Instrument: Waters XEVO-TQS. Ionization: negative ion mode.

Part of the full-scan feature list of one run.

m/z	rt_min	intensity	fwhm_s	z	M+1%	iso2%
216.808	3.70	1.1e6	14	-	-	-
203.104	3.74	1.9e6	69	-	-	-
203.232	3.74	1.9e6	14	-	-	-
512.691	3.74	1.7e6	24	-	-	-
386.686	3.74	1.6e6	16	-	-	-
513.139	3.77	2.3e6	27	-	-	-
512.819	3.77	1.9e6	24	-	-	-
235.186	3.77	1.7e6	37	-	-	-
216.616	3.77	1.3e6	10	-	-	-
262.529	3.77	1.3e6	24	-	-	-
464.992	3.77	1.3e6	12	-	-	-
495.276	3.77	9.6e5	31	-	-	-
494.828	3.81	2.1e6	20	-	-	-
495.084	3.81	2.0e6	33	-	-	-
311.066	3.81	1.7e6	53	-	-	-
283.020	3.81	1.7e6	51	-	-	-
234.610	3.81	1.6e6	71	-	-	-
214.054	3.81	9.8e5	12	-	-	-
170.189	3.84	3.2e6	57	-	-	-
94.940	3.84	2.5e6	14	-	-	-
112.808	3.84	2.3e6	16	-	-	-
156.932	3.84	2.0e6	8	-	-	-
244.664	3.84	1.7e6	22	-	-	-
113.000	3.84	1.7e6	18	-	-	-
95.132	3.84	1.6e6	43	-	-	-
173.583	3.84	1.3e6	12	-	-	-
203.168	3.84	1.3e6	22	-	-	-
310.618	3.84	1.1e6	45	-	-	-
174.415	3.84	8.8e5	31	-	-	-
118.828	3.87	4.6e6	8	-	-	-
169.868	3.87	4.5e6	12	-	-	-
169.996	3.87	4.3e6	16	-	-	-
169.804	3.87	4.1e6	35	-	-	-
173.391	3.87	4.1e6	10	-	-	-
170.125	3.87	3.9e6	22	-	-	-
118.892	3.87	3.7e6	12	-	-	-
174.863	3.87	3.2e6	20	-	-	-
244.792	3.87	2.9e6	12	-	-	-
118.572	3.87	2.9e6	8	-	-	-
58.370	3.87	2.8e6	10	-	-	-
119.020	3.87	2.8e6	16	-	-	-
175.055	3.87	2.5e6	41	-	-	-
244.984	3.87	2.4e6	24	-	-	-
494.764	3.87	2.4e6	37	-	-	-
58.242	3.87	2.4e6	8	-	-	-
263.490	3.87	2.3e6	41	-	-	-
244.856	3.87	2.3e6	8	-	-	-
95.068	3.87	2.1e6	16	-	-	-
494.700	3.87	2.0e6	16	-	-	-
61.765	3.87	2.0e6	16	-	-	-
310.554	3.87	1.8e6	20	-	-	-
170.381	3.87	1.7e6	16	-	-	-
233.521	3.87	1.6e6	14	-	-	-
245.368	3.87	1.5e6	41	-	-	-
464.544	3.87	1.2e6	12	-	-	-
59.459	3.87	1.1e6	10	-	-	-
169.676	3.91	4.4e6	12	-	-	-
262.913	3.91	4.3e6	16	-	-	-
169.612	3.91	3.9e6	20	-	-	-
233.329	3.91	3.5e6	45	-	-	-
262.977	3.91	3.4e6	12	-	-	-
169.932	3.91	3.4e6	10	-	-	-
263.426	3.91	3.1e6	22	-	-	-
59.395	3.91	3.0e6	10	-	-	-
263.170	3.91	2.9e6	18	-	-	-
58.306	3.91	2.6e6	8	-	-	-
168.139	3.91	2.4e6	8	-	-	-
255.101	3.91	2.1e6	8	-	-	-
155.459	3.91	1.6e6	12	-	-	-
362.611	3.91	1.4e6	12	-	-	-
220.138	3.91	1.4e6	39	-	-	-
195.420	3.91	1.3e6	22	-	-	-
173.775	3.91	9.8e5	12	-	-	-
133.045	3.91	9.1e5	10	-	-	-
513.523	3.94	3.9e6	22	-	-	-
155.331	3.94	3.8e6	18	-	-	-
168.203	3.94	3.7e6	6	-	-	-
513.459	3.94	3.2e6	20	-	-	-
155.395	3.94	2.8e6	18	-	-	-
513.651	3.94	2.6e6	14	-	-	-
174.927	3.94	2.4e6	33	-	-	-
116.971	3.94	2.2e6	18	-	-	-
213.606	3.94	2.1e6	12	-	-	-
117.035	3.94	2.1e6	12	-	-	-
174.671	3.94	1.9e6	27	-	-	-
334.694	3.94	1.9e6	20	-	-	-
213.926	3.94	1.8e6	29	-	-	-
334.886	3.94	1.7e6	14	-	-	-
512.563	3.94	1.7e6	35	-	-	-
217.256	3.94	1.6e6	29	-	-	-
197.085	3.94	1.6e6	22	-	-	-
255.037	3.94	1.6e6	65	-	-	-
448.921	3.94	1.5e6	31	-	-	-
311.322	3.94	1.5e6	22	-	-	-
209.124	3.94	1.3e6	14	-	-	-
155.524	3.94	1.2e6	10	-	-	-
220.074	3.94	1.2e6	16	-	-	-
188.760	3.94	9.8e5	24	-	-	-
235.378	3.94	7.8e5	10	-	-	-
162.888	3.98	4.1e6	12	-	-	-
173.455	3.98	3.3e6	20	-	-	-
170.253	3.98	2.6e6	41	-	-	-
234.482	3.98	2.4e6	22	-	-	-
116.587	3.98	2.4e6	43	-	-	-
283.212	3.98	2.1e6	20	-	-	-
118.508	3.98	2.0e6	16	-	-	-
513.203	3.98	1.9e6	20	-	-	-
282.828	3.98	1.6e6	24	-	-	-
310.490	3.98	1.2e6	39	-	-	-
174.223	3.98	1.1e6	51	-	-	-
449.113	3.98	1.1e6	14	-	-	-
232.369	3.98	9.3e5	14	-	-	-
157.125	4.01	1.7e6	33	-	-	-
234.866	4.01	1.6e6	12	-	-	-
173.839	4.01	1.4e6	22	-	-	-
397.187	4.01	1.1e6	18	-	-	-
494.956	4.04	3.4e6	16	-	-	-
283.340	4.04	2.7e6	16	-	-	-
495.340	4.04	1.7e6	14	-	-	-
162.440	4.08	1.9e6	20	-	-	-
235.250	4.08	1.7e6	14	-	-	-
254.717	4.08	1.6e6	18	-	-	-
254.781	4.08	1.5e6	35	-	-	-
386.942	4.08	1.4e6	33	-	-	-
263.682	4.08	1.2e6	27	-	-	-
254.845	4.08	1.2e6	12	-	-	-
175.248	4.11	2.2e6	53	-	-	-
195.099	4.15	1.8e6	12	-	-	-
386.814	4.15	1.5e6	12	-	-	-
234.994	4.18	2.5e6	16	-	-	-
189.080	4.18	2.1e6	22	-	-	-
194.843	4.18	1.8e6	39	-	-	-
189.016	4.18	1.7e6	31	-	-	-
209.060	4.18	1.5e6	43	-	-	-
449.049	4.18	1.4e6	22	-	-	-
169.676	4.21	4.6e6	12	-	-	-
94.876	4.21	4.5e6	10	-	-	-
175.184	4.21	2.7e6	16	-	-	-
310.810	4.21	2.2e6	24	-	-	-
156.996	4.21	2.1e6	16	-	-	-
513.651	4.21	1.7e6	14	-	-	-
512.627	4.21	1.7e6	61	-	-	-
188.824	4.21	1.4e6	33	-	-	-
216.744	4.21	1.4e6	12	-	-	-
173.967	4.21	1.4e6	31	-	-	-
283.468	4.21	1.3e6	71	-	-	-
293.393	4.21	1.3e6	51	-	-	-
274.183	4.21	1.2e6	16	-	-	-
386.494	4.21	1.1e6	16	-	-	-
386.878	4.21	1.1e6	22	-	-	-
202.528	4.21	9.0e5	37	-	-	-
334.566	4.21	8.4e5	33	-	-	-
155.011	4.25	4.8e6	18	-	-	-
155.203	4.25	4.7e6	16	-	-	-
168.267	4.25	3.7e6	18	-	-	-
219.498	4.25	3.6e6	16	-	-	-
162.632	4.25	3.3e6	22	-	-	-
170.317	4.25	3.1e6	12	-	-	-
155.395	4.25	3.1e6	12	-	-	-
195.035	4.25	2.2e6	29	-	-	-
335.206	4.25	2.0e6	18	-	-	-
218.537	4.25	1.7e6	20	-	-	-
194.651	4.25	1.6e6	45	-	-	-
118.444	4.25	1.5e6	16	-	-	-
94.684	4.25	1.3e6	8	-	-	-
113.000	4.25	1.3e6	14	-	-	-
311.322	4.25	1.1e6	20	-	-	-
154.499	4.28	4.7e6	18	-	-	-
155.267	4.28	4.7e6	22	-	-	-
263.298	4.28	4.6e6	12	-	-	-
118.700	4.28	3.5e6	12	-	-	-
163.080	4.28	3.3e6	12	-	-	-
217.128	4.28	3.1e6	16	-	-	-
162.504	4.28	2.4e6	31	-	-	-
168.203	4.28	2.1e6	20	-	-	-
175.312	4.28	2.0e6	12	-	-	-
174.479	4.28	1.9e6	33	-	-	-
335.078	4.28	1.9e6	18	-	-	-
182.932	4.28	1.8e6	12	-	-	-
263.618	4.28	1.8e6	14	-	-	-
334.630	4.28	1.7e6	16	-	-	-
196.828	4.28	1.6e6	27	-	-	-
213.798	4.28	1.6e6	16	-	-	-
216.808	4.28	1.6e6	27	-	-	-
202.912	4.28	1.2e6	22	-	-	-
216.552	4.28	1.2e6	24	-	-	-
386.622	4.28	1.2e6	16	-	-	-
163.208	4.32	4.1e6	10	-	-	-
163.272	4.32	3.9e6	12	-	-	-
219.562	4.32	3.5e6	16	-	-	-
495.148	4.32	3.2e6	12	-	-	-
163.336	4.32	2.8e6	14	-	-	-
183.124	4.32	2.3e6	18	-	-	-
283.084	4.32	2.3e6	22	-	-	-
182.804	4.32	2.1e6	16	-	-	-
202.784	4.32	1.7e6	33	-	-	-
311.194	4.32	1.7e6	14	-	-	-
273.607	4.32	1.6e6	22	-	-	-
263.554	4.32	1.5e6	41	-	-	-
273.927	4.32	1.5e6	14	-	-	-
245.112	4.32	1.3e6	37	-	-	-
213.862	4.32	1.3e6	20	-	-	-
156.676	4.32	1.3e6	61	-	-	-
163.016	4.35	3.0e6	12	-	-	-
310.618	4.35	2.4e6	35	-	-	-
116.843	4.35	2.3e6	18	-	-	-
194.587	4.35	1.9e6	31	-	-	-
513.203	4.35	1.7e6	27	-	-	-
335.590	4.35	1.6e6	20	-	-	-
132.789	4.35	1.6e6	18	-	-	-
245.048	4.35	1.5e6	47	-	-	-
310.746	4.35	1.4e6	20	-	-	-
287.182	4.35	8.0e5	18	-	-	-
170.189	4.38	4.0e6	16	-	-	-
513.075	4.38	2.8e6	31	-	-	-
182.996	4.38	2.2e6	24	-	-	-
513.011	4.38	2.2e6	41	-	-	-
156.804	4.38	1.5e6	57	-	-	-
202.848	4.38	1.2e6	39	-	-	-
297.491	4.38	7.2e5	20	-	-	-
216.872	4.42	1.6e6	16	-	-	-
254.845	4.42	1.2e6	14	-	-	-
513.459	4.45	1.6e6	10	-	-	-
208.739	4.45	1.6e6	10	-	-	-
189.208	4.45	7.1e5	18	-	-	-
217.192	4.49	1.6e6	16	-	-	-
262.529	4.49	1.5e6	16	-	-	-
234.482	4.49	1.4e6	18	-	-	-
197.213	4.49	1.3e6	12	-	-	-
173.903	4.52	2.2e6	27	-	-	-
235.058	4.52	1.7e6	14	-	-	-
335.270	4.52	1.6e6	18	-	-	-
283.532	4.52	1.5e6	16	-	-	-
283.596	4.52	1.3e6	14	-	-	-
512.499	4.52	1.2e6	14	-	-	-
209.252	4.52	8.9e5	12	-	-	-
293.137	4.55	2.6e6	10	-	-	-
292.881	4.55	2.6e6	22	-	-	-
208.867	4.55	1.5e6	12	-	-	-
188.760	4.55	1.3e6	18	-	-	-
182.612	4.55	1.2e6	14	-	-	-
263.682	4.55	9.9e5	10	-	-	-
234.162	4.55	8.5e5	10	-	-	-
163.080	4.59	4.8e6	24	-	-	-
218.729	4.59	4.5e6	71	-	-	-
162.760	4.59	3.5e6	59	-	-	-
163.016	4.59	3.1e6	20	-	-	-
234.930	4.59	3.1e6	37	-	-	-
118.636	4.59	3.0e6	24	-	-	-
255.549	4.59	2.2e6	31	-	-	-
255.101	4.59	2.0e6	24	-	-	-
113.192	4.59	1.8e6	33	-	-	-
245.432	4.59	1.5e6	16	-	-	-
116.523	4.59	1.4e6	18	-	-	-
283.660	4.59	1.3e6	8	-	-	-
94.940	4.59	1.0e6	20	-	-	-
494.892	4.62	2.5e6	10	-	-	-
174.735	4.62	2.5e6	18	-	-	-
282.956	4.62	2.3e6	51	-	-	-
234.674	4.62	2.2e6	14	-	-	-
495.340	4.62	2.1e6	12	-	-	-
162.440	4.62	2.0e6	27	-	-	-
61.957	4.62	1.8e6	27	-	-	-
255.357	4.62	1.7e6	35	-	-	-
311.130	4.62	1.6e6	27	-	-	-
95.132	4.62	1.5e6	8	-	-	-
113.000	4.62	1.4e6	16	-	-	-
203.104	4.62	1.2e6	20	-	-	-
58.434	4.66	4.9e6	16	-	-	-
213.542	4.66	4.4e6	12	-	-	-
59.395	4.66	4.0e6	10	-	-	-
235.186	4.66	3.1e6	16	-	-	-
155.395	4.66	2.8e6	16	-	-	-
170.317	4.66	2.5e6	14	-	-	-
334.694	4.66	2.1e6	20	-	-	-
311.194	4.66	1.9e6	10	-	-	-
219.690	4.66	1.9e6	35	-	-	-
234.994	4.66	1.8e6	27	-	-	-
213.606	4.66	1.6e6	16	-	-	-
175.376	4.66	1.6e6	14	-	-	-
195.292	4.66	1.6e6	31	-	-	-
311.258	4.66	1.6e6	12	-	-	-
133.045	4.66	1.5e6	16	-	-	-
112.808	4.66	1.5e6	8	-	-	-
195.099	4.66	1.4e6	18	-	-	-
195.228	4.66	1.4e6	33	-	-	-
286.734	4.66	1.3e6	33	-	-	-
173.839	4.66	1.3e6	10	-	-	-
175.312	4.66	1.3e6	10	-	-	-
283.404	4.66	1.2e6	55	-	-	-
155.459	4.66	1.1e6	10	-	-	-
162.696	4.69	3.7e6	33	-	-	-
292.689	4.69	3.2e6	18	-	-	-
513.331	4.69	3.0e6	31	-	-	-
255.293	4.69	2.7e6	18	-	-	-
513.523	4.69	2.4e6	22	-	-	-
293.201	4.69	2.1e6	31	-	-	-
234.738	4.69	2.0e6	14	-	-	-
182.740	4.69	2.0e6	14	-	-	-
513.459	4.69	1.9e6	10	-	-	-
58.306	4.69	1.9e6	14	-	-	-
194.971	4.69	1.8e6	35	-	-	-
173.647	4.69	1.6e6	20	-	-	-
58.242	4.69	1.5e6	10	-	-	-
513.715	4.69	1.4e6	14	-	-	-
94.684	4.69	1.2e6	12	-	-	-
182.868	4.69	1.2e6	35	-	-	-
132.981	4.69	1.1e6	16	-	-	-
241.206	4.69	9.4e5	16	-	-	-
233.329	4.72	4.0e6	20	-	-	-
310.874	4.72	2.6e6	14	-	-	-
334.886	4.72	2.3e6	18	-	-	-
233.585	4.72	2.2e6	37	-	-	-
171.405	4.72	1.3e6	12	-	-	-
512.563	4.72	1.0e6	20	-	-	-
157.381	4.72	1.0e6	14	-	-	-
289.103	4.72	8.6e5	22	-	-	-
288.655	4.72	8.5e5	16	-	-	-
175.120	4.76	2.8e6	18	-	-	-
212.390	4.76	2.6e6	10	-	-	-
175.248	4.76	2.3e6	43	-	-	-
310.746	4.76	2.1e6	51	-	-	-
286.542	4.76	1.4e6	16	-	-	-
233.073	4.79	4.2e6	8	-	-	-
263.170	4.79	2.7e6	18	-	-	-
235.314	4.79	1.7e6	31	-	-	-
273.799	4.79	1.4e6	8	-	-	-
286.990	4.79	1.3e6	24	-	-	-
116.458	4.79	1.0e6	18	-	-	-
293.137	4.83	2.2e6	27	-	-	-
283.020	4.83	1.3e6	31	-	-	-
273.863	4.86	1.3e6	22	-	-	-
262.849	4.89	3.4e6	18	-	-	-
216.744	4.89	1.7e6	10	-	-	-
287.118	4.89	1.2e6	20	-	-	-
247.097	4.89	8.6e5	27	-	-	-
217.064	4.93	2.6e6	14	-	-	-
512.755	4.93	2.0e6	16	-	-	-
292.497	4.93	2.0e6	94	-	-	-
216.808	4.93	1.3e6	22	-	-	-
233.137	4.96	4.4e6	29	-	-	-
263.042	4.96	4.3e6	27	-	-	-
262.977	4.96	3.8e6	16	-	-	-
156.932	4.96	2.4e6	18	-	-	-
287.182	4.96	2.0e6	29	-	-	-
286.862	4.96	2.0e6	18	-	-	-
216.872	4.96	2.0e6	27	-	-	-
117.035	4.96	1.7e6	16	-	-	-
217.000	4.96	1.7e6	14	-	-	-
234.866	4.96	1.6e6	49	-	-	-
194.907	4.96	1.6e6	39	-	-	-
213.542	4.96	1.6e6	39	-	-	-
116.843	4.96	1.6e6	29	-	-	-
254.717	4.96	1.6e6	18	-	-	-
118.444	4.96	1.5e6	37	-	-	-
386.814	4.96	1.3e6	12	-	-	-
310.490	4.96	8.4e5	29	-	-	-
233.265	5.00	3.9e6	14	-	-	-
119.148	5.00	3.7e6	14	-	-	-
58.306	5.00	3.2e6	12	-	-	-
512.691	5.00	3.1e6	12	-	-	-
203.040	5.00	2.4e6	29	-	-	-
62.149	5.00	2.0e6	8	-	-	-
187.223	5.00	2.0e6	16	-	-	-
187.287	5.00	1.6e6	18	-	-	-
311.194	5.00	1.5e6	31	-	-	-
512.883	5.00	1.3e6	18	-	-	-
336.999	5.00	1.0e6	20	-	-	-
283.596	5.00	8.7e5	14	-	-	-
281.099	5.00	7.6e5	10	-	-	-
155.139	5.03	4.8e6	18	-	-	-
119.020	5.03	4.6e6	14	-	-	-
118.828	5.03	4.2e6	43	-	-	-
263.298	5.03	3.8e6	18	-	-	-
119.212	5.03	3.2e6	16	-	-	-
95.004	5.03	2.4e6	20	-	-	-
232.369	5.03	2.3e6	24	-	-	-
157.060	5.03	2.1e6	39	-	-	-
168.203	5.03	2.1e6	14	-	-	-
168.267	5.03	2.0e6	12	-	-	-
220.330	5.03	1.7e6	22	-	-	-
132.853	5.03	1.5e6	20	-	-	-
311.258	5.03	1.4e6	33	-	-	-
156.868	5.03	1.4e6	57	-	-	-
317.021	5.03	1.3e6	20	-	-	-
335.526	5.03	1.2e6	16	-	-	-
174.415	5.03	1.1e6	41	-	-	-
61.765	5.03	1.1e6	14	-	-	-
134.967	5.03	1.1e6	16	-	-	-
241.014	5.03	1.0e6	18	-	-	-
168.331	5.06	3.9e6	12	-	-	-
155.395	5.06	3.9e6	10	-	-	-
213.478	5.06	3.7e6	18	-	-	-
118.764	5.06	3.7e6	14	-	-	-
162.824	5.06	3.3e6	12	-	-	-
59.395	5.06	3.2e6	10	-	-	-
263.554	5.06	2.0e6	16	-	-	-
61.637	5.06	1.9e6	14	-	-	-
155.524	5.06	1.6e6	16	-	-	-
220.138	5.06	1.5e6	31	-	-	-
